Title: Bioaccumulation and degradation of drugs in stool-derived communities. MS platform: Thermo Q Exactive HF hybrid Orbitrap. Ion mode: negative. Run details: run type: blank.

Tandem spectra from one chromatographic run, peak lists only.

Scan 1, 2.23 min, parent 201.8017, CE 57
Tall [over 30%]: 164.8356, 166.8327, 201.8018

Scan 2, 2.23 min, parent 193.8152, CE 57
Tall [over 30%]: 158.8461, 193.8151
Short [up to 5%]: 91.8652, 131.0857

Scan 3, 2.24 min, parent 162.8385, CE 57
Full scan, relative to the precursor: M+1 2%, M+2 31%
Tall [over 30%]: 162.8386
Short [up to 5%]: 143.1006

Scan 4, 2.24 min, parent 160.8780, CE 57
Tall [over 30%]: 160.8416
Short [up to 5%]: 160.8020, 160.8663, 160.8730, 160.8878

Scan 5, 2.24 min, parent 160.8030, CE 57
Tall [over 30%]: 160.8416
Short [up to 5%]: 160.8096, 160.8818

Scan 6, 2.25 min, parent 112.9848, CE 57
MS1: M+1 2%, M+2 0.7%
Tall [over 30%]: 68.9948
Short [up to 5%]: 112.9847

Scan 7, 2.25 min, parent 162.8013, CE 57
Tall [over 30%]: 52.0451

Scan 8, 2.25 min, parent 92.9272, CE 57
Tall [over 30%]: 57.4337, 89.2157, 92.9271

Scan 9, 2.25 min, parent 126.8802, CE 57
Tall [over 30%]: 126.8803
Medium [5 to 30%]: 86.9488, 114.8701

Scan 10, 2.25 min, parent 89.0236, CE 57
Tall [over 30%]: 61.0537, 86.4556, 89.0237

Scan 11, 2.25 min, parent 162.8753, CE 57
Tall [over 30%]: 162.8386
Short [up to 5%]: 162.8056, 162.8809

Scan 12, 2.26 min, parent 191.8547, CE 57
Tall [over 30%]: 61.9872, 145.8612, 163.8723, 191.8546
Medium [5 to 30%]: 88.9402
